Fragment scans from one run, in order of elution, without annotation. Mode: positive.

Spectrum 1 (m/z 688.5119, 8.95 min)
115.075 = 8;
117.090 = 7;
157.122 = 17;
158.126 = 4;
173.153 = 5;
215.162 = 5;
233.174 = 4;
290.725 = 4;
464.849 = 3;
488.332 = 3;
611.422 = 9;
611.929 = 5;
612.929 = 6;
643.447 = 3;
677.001 = 9;
677.502 = 13;
678.004 = 7;
678.511 = 3;
679.477 = 7;
684.482 = 5;
684.832 = 6;
685.161 = 4;
685.210 = 4;
685.439 = 7;
685.516 = 100;
686.017 = 73;
686.141 = 4;
686.518 = 47

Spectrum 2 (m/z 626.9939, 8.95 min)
115.111 = 38;
117.091 = 23;
159.136 = 19;
173.153 = 66;
175.135 = 28;
231.194 = 34;
233.174 = 14;
241.200 = 18;
269.718 = 36;
270.220 = 20;
272.200 = 14;
289.239 = 14;
298.743 = 24;
338.340 = 19;
347.274 = 18;
597.953 = 32;
598.954 = 21;
619.111 = 15;
619.449 = 17;
622.963 = 16;
623.461 = 100;
623.961 = 86;
624.467 = 27;
624.534 = 23;
624.623 = 31;
624.794 = 37;
625.129 = 30;
625.462 = 24

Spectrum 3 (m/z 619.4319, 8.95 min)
99.081 = 5;
115.074 = 5;
115.111 = 15;
117.091 = 7;
173.153 = 29;
175.130 = 8;
231.196 = 15;
233.178 = 7;
251.164 = 8;
289.240 = 6;
291.216 = 10;
307.107 = 5;
347.278 = 7;
356.775 = 5;
405.324 = 5;
523.381 = 5;
597.953 = 5;
598.462 = 7;
608.415 = 13;
608.921 = 15;
609.415 = 12;
611.973 = 17;
612.470 = 20;
612.968 = 15;
616.932 = 100;
617.434 = 83

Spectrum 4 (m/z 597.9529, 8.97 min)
115.111 = 21;
117.091 = 18;
173.153 = 55;
174.157 = 5;
175.132 = 9;
214.155 = 11;
231.195 = 25;
232.199 = 6;
233.174 = 23;
241.200 = 9;
243.176 = 12;
251.183 = 6;
269.719 = 27;
270.221 = 8;
272.197 = 12;
289.237 = 11;
291.214 = 7;
298.739 = 22;
299.240 = 7;
301.217 = 9;
308.242 = 4;
309.225 = 5;
327.758 = 9;
328.259 = 5;
330.237 = 6;
347.278 = 8;
356.781 = 8;
597.955 = 100

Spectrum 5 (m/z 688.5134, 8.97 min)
99.079 = 4;
115.073 = 4;
117.090 = 4;
157.122 = 10;
175.132 = 5;
215.162 = 4;
233.171 = 6;
273.204 = 4;
291.220 = 4;
309.287 = 3;
371.240 = 5;
411.262 = 3;
545.363 = 3;
677.011 = 6;
677.499 = 7;
678.005 = 4;
679.981 = 6;
684.487 = 7;
684.827 = 12;
685.037 = 4;
685.160 = 5;
685.443 = 5;
685.516 = 62;
686.017 = 100;
686.130 = 8;
686.518 = 31;
686.592 = 4;
686.809 = 3

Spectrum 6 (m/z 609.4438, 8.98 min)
115.111 = 11;
117.090 = 5;
173.153 = 16;
175.133 = 2;
231.195 = 6;
232.199 = 2;
233.173 = 4;
243.175 = 4;
269.718 = 6;
270.220 = 2;
272.196 = 4;
289.236 = 3;
298.739 = 6;
301.217 = 3;
327.761 = 3;
347.277 = 3;
597.954 = 34;
598.456 = 31;
598.957 = 12;
599.460 = 5;
600.432 = 21;
600.934 = 11;
601.435 = 6;
601.940 = 2;
606.468 = 73;
606.970 = 59;
607.470 = 34;
609.448 = 100

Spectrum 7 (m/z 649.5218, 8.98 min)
115.111 = 9;
173.151 = 34;
175.127 = 15;
232.193 = 8;
233.175 = 14;
268.269 = 8;
283.261 = 16;
289.233 = 10;
293.239 = 8;
367.150 = 11;
533.328 = 8;
563.395 = 8;
572.427 = 10;
611.422 = 11;
611.920 = 10;
612.434 = 10;
612.918 = 9;
626.973 = 8;
627.988 = 11;
638.444 = 9;
640.996 = 15;
641.495 = 11;
641.986 = 20;
645.948 = 100;
646.453 = 78;
646.958 = 69;
647.453 = 33;
647.577 = 8

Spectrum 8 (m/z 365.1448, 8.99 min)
107.965 = 80;
175.124 = 80;
214.960 = 100;
243.094 = 92;
348.168 = 84

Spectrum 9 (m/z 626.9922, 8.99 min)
115.112 = 33;
117.091 = 45;
159.135 = 10;
173.153 = 100;
174.158 = 13;
175.132 = 18;
231.195 = 51;
233.174 = 33;
234.178 = 12;
241.198 = 12;
243.176 = 18;
269.719 = 62;
270.219 = 17;
272.199 = 17;
289.237 = 12;
291.217 = 13;
298.740 = 47;
299.240 = 20;
301.217 = 13;
327.762 = 32;
328.266 = 21;
356.779 = 12;
385.805 = 11;
405.317 = 12;
623.470 = 11;
624.794 = 13;
625.129 = 12;
625.462 = 13

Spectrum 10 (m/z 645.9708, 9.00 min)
115.109 = 33;
117.090 = 43;
173.153 = 71;
175.133 = 23;
231.196 = 18;
233.174 = 16;
291.213 = 18;
309.271 = 17;
311.293 = 23;
338.222 = 18;
347.281 = 21;
396.268 = 16;
611.419 = 21;
611.918 = 16;
612.427 = 18;
626.972 = 26;
637.439 = 39;
637.944 = 51;
638.440 = 30;
640.992 = 34;
641.441 = 18;
641.488 = 27;
641.949 = 67;
642.450 = 100;
642.948 = 42;
643.462 = 26

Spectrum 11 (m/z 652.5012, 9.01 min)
115.112 = 5;
117.092 = 3;
173.151 = 4;
174.155 = 3;
224.233 = 2;
231.194 = 4;
233.174 = 3;
250.254 = 4;
286.276 = 3;
463.360 = 2;
626.976 = 4;
627.476 = 2;
634.613 = 3;
636.630 = 3;
640.993 = 7;
641.496 = 4;
648.425 = 2;
648.933 = 10;
649.434 = 13;
649.505 = 92;
649.711 = 3;
649.932 = 6;
650.008 = 100;
650.430 = 3;
650.508 = 56

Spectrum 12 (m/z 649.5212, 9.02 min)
115.112 = 19;
117.090 = 13;
173.153 = 13;
174.156 = 5;
231.193 = 10;
233.177 = 7;
249.057 = 5;
251.165 = 6;
280.180 = 5;
289.234 = 6;
342.280 = 5;
347.283 = 6;
405.326 = 5;
627.477 = 14;
637.439 = 11;
637.935 = 19;
638.438 = 11;
640.990 = 21;
641.490 = 16;
641.991 = 5;
645.953 = 70;
646.454 = 100;
646.956 = 76;
647.452 = 47;
647.956 = 22

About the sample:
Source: Homo sapiens
Acquired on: maXis
Study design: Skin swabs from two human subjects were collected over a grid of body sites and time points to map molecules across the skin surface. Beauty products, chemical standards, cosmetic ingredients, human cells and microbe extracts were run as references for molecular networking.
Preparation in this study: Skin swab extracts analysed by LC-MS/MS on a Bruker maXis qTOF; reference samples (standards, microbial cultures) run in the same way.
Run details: material: skin swab
Dataset: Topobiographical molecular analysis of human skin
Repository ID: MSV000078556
